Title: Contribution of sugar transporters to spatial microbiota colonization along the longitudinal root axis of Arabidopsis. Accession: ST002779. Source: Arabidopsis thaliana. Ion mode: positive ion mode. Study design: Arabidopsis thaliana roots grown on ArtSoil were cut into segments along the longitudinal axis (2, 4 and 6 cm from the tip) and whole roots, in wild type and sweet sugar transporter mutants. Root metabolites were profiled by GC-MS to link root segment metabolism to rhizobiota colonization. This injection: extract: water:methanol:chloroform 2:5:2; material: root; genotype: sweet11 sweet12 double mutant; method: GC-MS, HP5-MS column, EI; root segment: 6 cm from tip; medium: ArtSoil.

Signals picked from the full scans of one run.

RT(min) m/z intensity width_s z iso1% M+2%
5.11 163.0 1.4e4 1 1 17 14
5.13 176.1 1.0e5 1 1 17 10
5.13 146.1 5.9e4 2 - - -
5.13 191.1 1.2e4 2 - - -
5.14 171.1 3.3e5 1 1 18 8
5.14 186.1 2.3e4 1 1 19 9
5.14 64.0 1.2e4 2 - - -
5.14 155.0 1.1e4 3 - - -
5.16 151.0 2.1e5 1 1 15 8
5.16 66.1 2.9e4 2 - - -
5.16 166.0 1.3e4 1 1 13 6
5.16 94.6 1.2e4 1 - - -
5.16 138.0 1.1e4 1 - - -
5.16 81.0 7.7e3 2 - - -
5.16 258.0 4.6e4 1 1 18 9
5.16 204.1 4.5e4 1 1 20 8
5.16 131.0 4.2e4 2 - - -
5.16 192.0 1.6e4 1 1 21 9
5.16 162.0 1.3e4 1 1 13 8
5.16 133.0 1.2e4 2 - - -
5.16 137.0 1.1e4 1 - - -
5.16 208.0 8.9e3 2 1 20 9
5.27 117.0 1.8e4 2 - - -
5.27 133.0 1.4e4 2 - - -
5.28 191.0 1.3e4 2 1 19 13
5.32 204.1 8.4e3 2 - - -
5.33 159.1 8.8e3 1 - - -
5.35 184.0 3.8e5 2 1 11 4
5.35 77.0 3.0e5 2 - - -
5.35 134.0 3.0e5 2 1 10 4
5.35 214.0 2.0e5 1 1 12 5
5.35 229.1 7.9e4 1 1 14 4
5.35 103.0 6.8e4 2 1 15 9
5.35 143.0 5.0e4 2 1 10 4
5.35 140.0 3.5e4 1 1 8 -
5.35 120.0 2.7e4 1 1 13 5
5.35 118.0 1.9e4 2 - - -
5.35 91.0 1.6e4 2 - - -
5.35 90.0 1.3e4 2 - - -
5.35 100.0 8.6e3 2 - - -
